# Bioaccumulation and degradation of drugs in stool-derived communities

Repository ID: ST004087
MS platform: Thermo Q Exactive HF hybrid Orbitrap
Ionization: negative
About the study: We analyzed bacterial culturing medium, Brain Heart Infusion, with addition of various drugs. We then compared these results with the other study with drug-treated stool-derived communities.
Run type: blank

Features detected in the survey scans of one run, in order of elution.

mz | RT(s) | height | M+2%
119.024 | 100 | 2.8e4 | -
150.915 | 100 | 2.6e4 | -
112.963 | 100 | 2.4e5 | -
145.941 | 100 | 9.2e4 | -
271.002 | 100 | 3.9e4 | -
363.876 | 100 | 3.5e4 | -
265.877 | 101 | 1.1e5 | -
137.024 | 101 | 8.2e4 | -
199.002 | 101 | 3.6e4 | -
283.002 | 101 | 3.3e4 | -
401.006 | 101 | 3.2e4 | -
181.011 | 101 | 3.2e4 | -
289.068 | 101 | 3.0e4 | -
275.906 | 101 | 5.2e4 | -
231.008 | 101 | 3.6e4 | -
297.018 | 101 | 3.4e4 | -
399.027 | 101 | 3.1e4 | -
393.019 | 101 | 3.1e4 | -
225.015 | 101 | 3.1e4 | -
243.007 | 101 | 2.9e4 | -
256.921 | 101 | 2.7e4 | -
250.995 | 101 | 2.5e4 | -
477.038 | 101 | 2.3e4 | -
465.038 | 101 | 2.3e4 | -
164.996 | 101 | 2.1e4 | -
267.874 | 102 | 4.6e4 | -
100.953 | 102 | 4.0e4 | -
114.933 | 102 | 3.0e4 | -
429.020 | 102 | 2.8e4 | -
151.039 | 102 | 2.2e4 | -
140.985 | 102 | 2.6e5 | -
113.008 | 102 | 2.1e5 | -
349.867 | 102 | 7.9e4 | -
202.998 | 102 | 4.9e4 | -
187.928 | 102 | 3.3e4 | -
120.990 | 102 | 3.1e4 | -
451.022 | 102 | 2.6e4 | -
405.038 | 102 | 2.6e4 | -
109.010 | 102 | 5.5e4 | -
136.040 | 102 | 4.1e4 | -
365.007 | 102 | 3.0e4 | -
292.896 | 102 | 2.7e4 | -
435.028 | 102 | 2.7e4 | -
437.024 | 102 | 2.6e4 | -
325.937 | 102 | 2.5e4 | -
164.035 | 102 | 2.5e4 | -
169.086 | 102 | 2.1e4 | -
340.854 | 102 | 2.2e4 | -
163.928 | 103 | 7.5e4 | -
335.862 | 103 | 3.2e4 | -
383.051 | 103 | 2.7e4 | -
74.024 | 103 | 2.3e4 | -
140.985 | 103 | 2.6e5 | -
362.876 | 103 | 8.8e4 | -
190.880 | 103 | 6.0e4 | -
142.978 | 103 | 5.1e4 | -
224.909 | 103 | 4.7e4 | -
241.899 | 103 | 4.3e4 | -
194.082 | 103 | 3.0e4 | -
433.048 | 103 | 2.6e4 | -
409.051 | 103 | 2.6e4 | -
250.145 | 103 | 2.5e4 | -
421.013 | 103 | 2.4e4 | -
244.960 | 103 | 2.1e4 | -
119.946 | 103 | 2.1e4 | -
135.030 | 103 | 2.1e4 | -
189.931 | 103 | 1.8e5 | -
385.845 | 103 | 5.9e4 | -
238.913 | 103 | 5.9e4 | -
482.790 | 103 | 4.3e4 | -
359.017 | 103 | 3.0e4 | -
246.955 | 103 | 2.5e4 | -
152.035 | 103 | 2.2e4 | -
233.004 | 104 | 3.5e4 | -
345.018 | 104 | 2.8e4 | -
145.007 | 104 | 2.8e4 | -
267.026 | 104 | 2.7e4 | -
80.974 | 104 | 2.4e4 | -
109.010 | 104 | 6.9e4 | -
148.918 | 104 | 5.4e4 | -
447.028 | 104 | 3.6e4 | -
218.988 | 104 | 3.3e4 | -
385.013 | 104 | 2.6e4 | -
178.904 | 104 | 2.5e4 | -
123.901 | 104 | 2.3e4 | -
451.040 | 104 | 2.2e4 | -
146.971 | 104 | 4.2e4 | -
146.907 | 104 | 3.8e4 | -
367.021 | 104 | 3.4e4 | -
502.761 | 104 | 3.4e4 | -
173.087 | 104 | 2.6e4 | -
207.918 | 105 | 2.5e5 | -
312.095 | 105 | 5.3e4 | -
190.974 | 105 | 5.2e4 | -
192.932 | 105 | 3.9e4 | -
454.829 | 105 | 3.4e4 | -
196.921 | 105 | 3.4e4 | -
325.031 | 105 | 2.5e4 | -
188.984 | 105 | 3.5e4 | -
265.148 | 105 | 3.2e4 | -
112.003 | 105 | 2.6e4 | -
112.040 | 105 | 2.5e4 | -
85.003 | 105 | 2.5e4 | -
143.034 | 105 | 2.3e4 | -
196.022 | 105 | 2.2e4 | -
194.924 | 105 | 5.4e4 | -
185.002 | 105 | 2.7e4 | -
208.973 | 105 | 2.6e4 | -
291.029 | 105 | 2.6e4 | -
305.006 | 105 | 2.5e4 | -
245.004 | 105 | 2.4e4 | -
147.006 | 105 | 2.1e4 | -
132.029 | 105 | 5.0e4 | -
283.002 | 105 | 3.0e4 | -
126.904 | 105 | 2.5e4 | -
192.992 | 105 | 2.4e4 | -
318.976 | 106 | 1.2e5 | -
105.017 | 106 | 4.6e4 | -
115.070 | 106 | 3.9e4 | -
463.023 | 106 | 3.8e4 | -
311.015 | 106 | 3.5e4 | -
342.836 | 106 | 3.3e4 | -
88.008 | 106 | 3.2e4 | -
126.030 | 106 | 2.2e4 | -
150.001 | 106 | 3.3e4 | -
269.023 | 106 | 3.2e4 | -
139.986 | 106 | 3.2e4 | -
264.992 | 106 | 2.9e4 | -
486.766 | 106 | 6.4e4 | -
241.033 | 106 | 4.7e4 | -
137.990 | 106 | 4.1e4 | -
61.009 | 106 | 2.9e4 | -
199.002 | 106 | 2.7e4 | -
289.886 | 106 | 2.6e4 | -
253.075 | 106 | 2.5e4 | -
332.804 | 106 | 2.3e4 | -
165.000 | 106 | 2.3e4 | -
240.925 | 107 | 4.8e4 | -
260.916 | 107 | 4.0e4 | -
298.918 | 107 | 3.4e4 | -
119.016 | 107 | 2.8e4 | -
265.148 | 107 | 2.7e4 | -
162.016 | 107 | 2.0e4 | -
137.986 | 107 | 4.7e4 | -
337.013 | 107 | 3.3e4 | -
403.831 | 107 | 3.3e4 | -
133.991 | 107 | 2.9e4 | -
449.043 | 107 | 2.4e4 | -
127.003 | 107 | 2.1e4 | -
105.018 | 107 | 3.1e4 | -
104.020 | 107 | 3.0e4 | -
107.012 | 107 | 2.8e4 | -
109.029 | 107 | 2.6e4 | -
429.019 | 107 | 2.5e4 | -
191.928 | 107 | 5.8e4 | -
308.864 | 107 | 4.6e4 | -
198.954 | 107 | 3.3e4 | -
143.071 | 107 | 3.0e4 | -
401.025 | 107 | 2.9e4 | -
294.831 | 108 | 2.9e4 | -
309.020 | 108 | 2.8e4 | -
244.960 | 108 | 2.5e4 | -
384.846 | 108 | 8.1e4 | -
212.916 | 108 | 4.9e4 | -
338.840 | 108 | 4.4e4 | -
281.006 | 108 | 3.0e4 | -
287.014 | 108 | 3.0e4 | -
119.024 | 108 | 2.9e4 | -
184.993 | 108 | 3.1e4 | -
74.024 | 108 | 3.0e4 | -
364.872 | 108 | 2.9e4 | -
185.006 | 108 | 2.7e4 | -
124.954 | 108 | 2.6e4 | -
377.007 | 108 | 2.4e4 | -
437.025 | 108 | 2.1e4 | -
155.874 | 108 | 3.6e4 | -
61.996 | 108 | 3.6e4 | -
263.014 | 108 | 2.7e4 | -
305.006 | 108 | 2.6e4 | -
101.951 | 108 | 2.6e4 | -
377.044 | 108 | 2.4e4 | -
443.035 | 108 | 2.1e4 | -
467.034 | 108 | 2.1e4 | -
203.160 | 109 | 1.7e5 | -
187.061 | 109 | 1.0e5 | -
285.126 | 109 | 4.8e4 | -
334.864 | 109 | 4.3e4 | -
134.014 | 109 | 4.1e4 | -
141.030 | 109 | 2.8e4 | -
143.034 | 109 | 2.7e4 | -
241.899 | 109 | 2.7e4 | -
200.093 | 109 | 2.6e4 | -
240.871 | 109 | 2.4e4 | -
233.936 | 109 | 2.1e4 | -
151.039 | 109 | 2.1e4 | -
340.836 | 109 | 2.4e5 | -
363.876 | 109 | 2.4e4 | -
488.767 | 109 | 2.4e4 | -
112.040 | 109 | 2.4e4 | -
94.980 | 110 | 6.4e4 | -
